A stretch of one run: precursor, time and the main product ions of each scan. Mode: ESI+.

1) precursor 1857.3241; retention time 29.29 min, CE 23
(276.882, 84)
(291.748, 78)
(313.908, 94)
(365.069, 90)
(396.662, 93)
(438.436, 85)
(476.681, 100)
(551.705, 89)

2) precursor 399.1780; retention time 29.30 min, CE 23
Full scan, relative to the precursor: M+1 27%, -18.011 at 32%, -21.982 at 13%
(87.017, 2)
(172.183, 2)
(193.991, 2)
(228.964, 4)
(279.167, 2)
(399.178, 100)

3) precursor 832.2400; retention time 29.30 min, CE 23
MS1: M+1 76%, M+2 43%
(128.103, 8)
(221.085, 11)
(222.073, 8)
(239.094, 12)
(281.051, 16)
(295.105, 8)
(299.062, 27)
(304.703, 8)
(355.070, 100)
(359.028, 10)
(404.813, 8)
(415.038, 12)
(429.089, 15)

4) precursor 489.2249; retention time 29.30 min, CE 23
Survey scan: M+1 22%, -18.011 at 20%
(82.998, 5)
(86.063, 6)
(116.032, 5)
(202.089, 11)
(228.964, 6)
(400.982, 7)
(489.225, 100)

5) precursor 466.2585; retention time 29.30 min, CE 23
(64.089, 86)
(74.048, 75)
(79.033, 100)
(89.907, 84)
(91.936, 76)
(96.968, 79)
(228.967, 95)
(332.823, 87)

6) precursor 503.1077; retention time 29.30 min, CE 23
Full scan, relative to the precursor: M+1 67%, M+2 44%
(55.949, 34)
(73.998, 30)
(98.135, 41)
(118.855, 37)
(149.045, 77)
(163.883, 33)
(232.199, 38)
(281.052, 43)
(299.061, 100)
(414.838, 34)
(415.036, 70)

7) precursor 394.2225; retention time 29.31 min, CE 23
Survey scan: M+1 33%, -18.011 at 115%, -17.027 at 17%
(58.079, 100)
(67.027, 97)
(89.905, 90)
(106.859, 93)

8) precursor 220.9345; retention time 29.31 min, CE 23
(55.070, 31)
(79.107, 31)
(90.977, 100)
(154.106, 36)
(165.053, 31)
(179.075, 34)
(184.074, 35)
(184.951, 34)
(202.089, 73)

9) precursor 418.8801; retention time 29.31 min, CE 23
(72.039, 54)
(129.052, 55)
(202.089, 100)
(228.960, 86)
(228.973, 93)
(232.220, 47)
(298.257, 53)
(398.171, 50)

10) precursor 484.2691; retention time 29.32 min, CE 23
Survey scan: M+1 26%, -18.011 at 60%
(77.905, 51)
(88.978, 62)
(99.010, 53)
(111.962, 53)
(265.272, 50)
(484.275, 100)

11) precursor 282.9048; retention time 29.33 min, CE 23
(57.763, 99)
(63.662, 89)
(87.279, 100)
(103.623, 92)
(166.538, 97)
(167.117, 87)
(171.573, 91)
(204.039, 90)

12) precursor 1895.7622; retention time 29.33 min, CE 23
(171.140, 82)
(180.738, 100)
(361.559, 89)
(816.119, 91)

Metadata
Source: Homo sapiens
Mass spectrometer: Thermo Orbitrap Exploris 240
Preparation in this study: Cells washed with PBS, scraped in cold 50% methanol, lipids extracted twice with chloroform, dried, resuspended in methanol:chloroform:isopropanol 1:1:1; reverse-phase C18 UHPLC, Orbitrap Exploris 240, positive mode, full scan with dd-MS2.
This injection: treatment: mock infection; material: cultured fibroblast cells; strain: HFF-hTERT fibroblasts; time: 24 hours post infection; sample source: Primary human fibroblast cells (HFF)
Dataset: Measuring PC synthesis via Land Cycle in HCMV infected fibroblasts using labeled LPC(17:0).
